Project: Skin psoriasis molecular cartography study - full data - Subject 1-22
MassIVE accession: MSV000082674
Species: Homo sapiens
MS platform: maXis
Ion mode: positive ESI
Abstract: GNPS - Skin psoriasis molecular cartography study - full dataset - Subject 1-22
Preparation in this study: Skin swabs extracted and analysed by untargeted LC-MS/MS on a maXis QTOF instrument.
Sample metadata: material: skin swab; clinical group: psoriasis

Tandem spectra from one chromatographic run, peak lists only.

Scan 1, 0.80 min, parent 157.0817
106.990   90
114.971   135
125.004   155
137.958   138
153.005   111
157.086   999

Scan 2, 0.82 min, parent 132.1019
86.094   272
132.101   999

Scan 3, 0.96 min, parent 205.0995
133.105   44
145.101   14
146.057   53
147.118   17
159.092   46
164.968   56
170.061   56
187.004   45
187.129   35
188.070   999
188.123   83
188.219   18
189.079   94
205.100   177

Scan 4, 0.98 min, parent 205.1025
76.072   48
133.068   10
146.068   63
159.092   35
169.090   26
170.055   35
178.134   54
187.089   32
188.070   999
188.131   89
189.070   80
195.020   28
205.103   192

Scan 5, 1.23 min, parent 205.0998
120.082   35
132.086   49
144.082   45
146.058   99
159.092   104
170.055   35
186.971   38
188.071   999
188.126   94
189.073   119

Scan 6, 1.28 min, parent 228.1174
116.077   62
118.082   118
135.947   170
159.963   170
183.109   109
194.147   44
199.149   126
204.968   165
204.999   94
228.120   999

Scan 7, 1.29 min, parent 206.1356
80.948   32
93.070   33
102.055   32
118.054   31
132.079   35
146.061   94
159.098   43
161.003   24
165.110   33
170.061   62
171.117   23
187.029   33
187.805   30
188.070   999
188.126   88
189.072   114
192.019   12
206.139   591

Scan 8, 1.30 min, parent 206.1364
119.031   32
130.061   41
146.059   66
159.092   81
160.085   31
164.114   40
165.113   30
170.129   26
188.069   999
188.127   77
189.036   37
189.073   174
189.106   21
189.160   29
190.084   63
206.138   704

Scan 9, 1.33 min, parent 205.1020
118.068   19
144.072   23
146.063   71
147.062   28
159.066   20
159.087   31
169.093   31
170.086   30
175.960   22
177.015   36
188.069   999
188.128   56
189.072   170
189.142   21

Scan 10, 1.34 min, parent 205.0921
144.076   32
146.061   61
159.090   69
163.891   10
170.064   17
170.116   22
177.990   30
186.963   37
187.088   45
187.168   13
188.070   999
188.124   21
189.077   67
205.095   227

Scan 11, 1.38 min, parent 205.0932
118.062   50
121.016   27
123.042   12
132.079   30
146.060   203
147.059   23
159.091   34
170.062   76
170.114   49
171.060   21
187.004   56
187.025   22
187.094   10
188.073   999
188.242   22
189.072   74
190.077   12

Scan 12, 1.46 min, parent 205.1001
118.064   51
144.085   28
146.059   75
159.091   62
160.076   17
160.090   20
161.078   30
163.942   27
170.055   33
171.071   16
174.981   17
188.070   999
189.048   25
189.072   242
189.122   17
205.098   146

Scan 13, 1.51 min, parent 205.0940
91.054   29
96.959   19
111.056   24
132.078   22
144.087   14
146.060   63
147.065   20
159.088   22
170.058   65
186.953   54
188.070   999
189.076   123
189.108   20
205.097   305

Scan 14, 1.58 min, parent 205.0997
104.047   23
118.064   16
130.066   19
132.081   14
140.000   29
146.060   56
147.064   25
159.092   86
160.095   21
169.125   23
170.063   33
188.071   999
189.075   105
205.097   254

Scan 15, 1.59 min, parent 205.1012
142.095   25
144.076   19
145.082   10
146.061   120
147.068   18
159.088   31
170.058   17
181.950   13
185.959   17
187.008   17
188.071   999
189.072   45
205.098   207

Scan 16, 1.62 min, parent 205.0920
118.076   26
132.081   20
144.079   49
146.059   104
159.088   101
170.065   52
188.072   999
189.075   235

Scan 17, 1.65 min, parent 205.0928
118.069   31
119.067   23
141.092   12
144.080   39
146.060   30
147.061   17
159.090   58
160.094   15
170.057   31
170.087   17
178.926   16
184.968   16
187.125   18
188.070   999
189.073   234

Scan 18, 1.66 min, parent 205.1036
98.065   16
124.997   18
144.074   11
145.084   13
146.057   35
147.061   14
159.096   18
165.081   16
170.056   22
182.904   14
188.070   999
189.071   137

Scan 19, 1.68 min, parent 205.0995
118.067   15
128.947   11
142.074   11
144.080   39
146.061   53
159.086   33
170.063   14
188.070   999
189.073   130
205.097   223

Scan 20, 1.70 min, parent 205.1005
118.066   35
146.060   119
159.091   24
160.096   25
165.012   16
170.062   63
171.102   16
187.097   20
188.071   999
189.078   107
205.098   332

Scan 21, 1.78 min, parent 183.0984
96.051   79
97.970   95
113.963   160
125.036   106
133.026   95
142.091   111
158.972   83
159.970   239
177.982   147
183.097   999

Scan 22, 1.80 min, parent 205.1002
144.080   11
146.059   84
159.092   28
188.070   999
189.072   117
205.097   260

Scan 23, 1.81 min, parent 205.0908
92.062   13
118.068   15
132.077   12
144.078   31
146.060   124
159.092   67
160.079   15
160.113   12
170.061   56
188.071   999
189.075   102

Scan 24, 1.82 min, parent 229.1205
114.964   201
116.071   394
118.083   128
118.942   30
166.056   103
181.951   138
183.113   367
190.998   83
193.159   163
204.963   88
211.054   48
211.107   226
229.118   999

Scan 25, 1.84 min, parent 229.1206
111.043   87
116.073   469
118.083   120
163.946   162
181.887   45
181.945   62
183.112   999
184.115   173
193.117   68
204.963   150
211.105   77

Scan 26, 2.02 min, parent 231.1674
99.081   160
113.965   197
117.073   231
185.162   462
187.052   148
205.013   120
216.138   151
231.167   999

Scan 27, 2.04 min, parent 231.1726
105.036   101
130.083   67
131.068   98
132.104   114
169.076   49
184.133   71
186.172   138
203.171   57
204.103   76
213.105   91
231.171   999

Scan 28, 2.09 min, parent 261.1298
130.065   30
169.088   87
228.140   50
238.979   65
261.133   999

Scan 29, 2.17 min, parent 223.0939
159.971   60
177.949   137
201.979   72
223.091   999

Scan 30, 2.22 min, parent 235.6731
86.096   762
107.045   164
131.067   318
159.121   38
194.905   185
198.132   157
199.179   999
212.106   133
219.069   224
227.175   171
229.997   147
230.958   175
233.036   98
234.101   115

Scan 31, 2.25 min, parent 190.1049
84.959   100
115.999   55
144.101   999
144.962   104
145.103   33
172.099   332
173.077   108
173.124   88
190.106   942

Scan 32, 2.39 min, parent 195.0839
123.075   586
138.075   999
150.826   310

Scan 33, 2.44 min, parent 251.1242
84.079   119
86.097   189
132.099   112
175.141   150
177.112   166
181.047   130
202.928   132
205.052   166
205.102   75
225.067   104
231.084   140
251.122   999

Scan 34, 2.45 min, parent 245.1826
86.094   186
129.094   43
132.106   27
133.103   44
175.114   48
191.068   40
192.111   48
193.122   42
198.128   35
199.185   37
211.131   32
221.034   34
226.058   44
227.116   36
227.175   30
245.186   999

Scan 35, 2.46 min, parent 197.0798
125.062   999
143.070   322
179.069   389

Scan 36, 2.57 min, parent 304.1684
111.122   248
160.092   387
188.074   999
205.106   496
206.105   489
206.129   365
208.758   109
245.126   336
258.157   314
259.066   263
281.061   336
287.118   394

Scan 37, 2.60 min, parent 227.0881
149.089   553
155.071   658
160.989   341
162.013   670
165.139   470
181.049   999
181.086   623
182.056   893
184.106   623
186.956   564
191.099   317
209.079   929

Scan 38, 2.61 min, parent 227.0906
173.026   802
173.078   816
181.048   999
185.980   689
202.929   520
204.966   605
209.116   774
216.963   464
221.034   647

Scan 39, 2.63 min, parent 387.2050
89.061   104
95.086   123
113.062   91
133.111   32
141.091   85
146.119   97
147.078   46
177.107   78
179.145   75
189.124   324
195.120   78
201.996   56
207.139   845
207.186   26
225.155   64
266.125   32
287.122   84
363.248   70
370.224   73
371.229   999
372.239   196

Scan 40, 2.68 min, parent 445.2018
97.027   45
104.061   50
105.068   35
118.088   33
140.066   25
173.139   42
190.097   42
193.086   151
199.101   22
201.126   64
204.131   26
223.107   41
229.123   56
235.139   54
243.126   37
247.132   136
248.139   44
265.142   999
266.143   173
283.152   46
299.023   23
315.200   35
325.153   30
331.208   41
342.202   34
425.083   35
427.253   42
443.229   39

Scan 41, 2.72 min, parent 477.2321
133.052   131
154.929   109
161.045   113
172.154   102
173.092   73
185.093   91
186.080   136
209.123   87
229.115   69
245.112   80
251.153   82
259.085   84
265.143   116
270.108   78
284.055   107
291.116   76
299.154   80
313.128   89
329.150   71
345.139   114
347.139   82
434.921   180
449.141   93
451.195   78
452.123   131
461.217   74
475.259   118
477.229   999

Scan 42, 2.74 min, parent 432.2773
104.055   89
108.050   85
117.088   61
133.085   111
143.113   24
177.109   70
196.986   102
208.951   98
245.079   119
247.119   63
283.185   69
302.183   63
311.054   70
327.198   111
335.151   91
389.373   78
392.023   82
395.135   46
397.245   48
398.143   56
415.252   999
416.253   165
417.263   65
418.934   72
432.275   777

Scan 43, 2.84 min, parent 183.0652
95.051   171
113.966   92
123.046   239
125.064   28
131.970   100
137.036   132
137.093   98
141.965   56
155.069   301
155.162   50
156.074   108
159.968   335
160.970   161
165.102   106
171.077   68
177.982   191
179.999   108
183.063   999

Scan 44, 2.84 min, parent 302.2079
79.980   40
86.098   380
87.105   132
132.098   185
147.057   68
171.112   519
172.116   108
172.130   87
181.062   108
183.170   72
189.123   244
194.118   140
233.989   38
261.060   81
267.162   102
273.129   111
279.074   168
285.127   145
297.107   36
300.200   119
302.208   999

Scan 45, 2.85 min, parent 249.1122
86.096   67
136.070   38
159.077   64
160.082   23
162.068   74
163.020   66
171.041   68
171.077   46
175.145   41
181.059   42
187.075   53
204.080   136
205.086   54
207.056   34
207.096   20
227.105   81
249.113   999

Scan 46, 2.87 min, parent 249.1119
86.095   123
121.906   47
153.062   138
161.094   160
171.076   131
172.061   136
173.982   118
175.075   54
189.053   123
191.102   118
194.996   128
197.132   86
206.099   118
231.060   153
233.069   99
237.075   30
249.111   999

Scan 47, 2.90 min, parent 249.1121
86.095   52
97.024   28
115.960   30
132.084   23
134.107   28
147.042   26
156.060   21
159.084   40
161.063   21
171.077   41
171.102   21
173.061   37
173.096   22
178.993   19
185.120   30
186.119   37
187.075   64
189.090   42
191.112   23
199.075   22
202.054   20
206.092   36
215.033   25
216.085   28
221.123   27
231.097   27
234.081   30
249.111   999

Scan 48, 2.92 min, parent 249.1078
107.053   403
124.091   378
129.067   277
159.077   361
161.091   361
189.092   336
204.068   655
205.091   403
208.032   814
218.099   999
231.099   487
234.088   504

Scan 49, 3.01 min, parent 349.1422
130.050   114
133.049   88
153.051   216
153.091   376
157.135   90
158.024   130
162.024   169
171.103   72
189.037   70
204.073   76
210.120   95
219.045   79
220.932   90
228.110   165
230.113   109
230.153   121
237.128   91
252.110   102
266.139   116
286.133   107
295.014   111
302.092   150
303.071   123
313.126   76
331.135   999
332.144   79
347.204   135
347.265   88

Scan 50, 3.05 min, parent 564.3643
133.084   243
167.071   131
177.114   243
181.043   210
186.085   168
206.117   141
221.136   204
233.114   158
237.002   164
240.092   135
255.099   131
265.135   168
267.125   158
291.030   200
292.872   174
297.153   237
323.104   135
368.207   164
371.232   164
421.218   210
442.199   174
459.294   118
503.301   233
505.123   381
529.144   128
547.329   483
549.329   158
564.361   999

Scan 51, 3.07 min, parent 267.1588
99.045   47
121.097   38
136.067   38
149.057   39
151.035   38
159.083   38
161.097   49
167.103   40
174.061   49
179.053   38
180.994   38
186.069   38
187.074   31
189.094   57
189.126   48
190.060   34
190.098   31
191.075   39
191.108   57
203.151   49
218.089   34
219.102   95
241.211   41
249.109   999
249.145   58
250.113   283
250.148   69
251.119   33
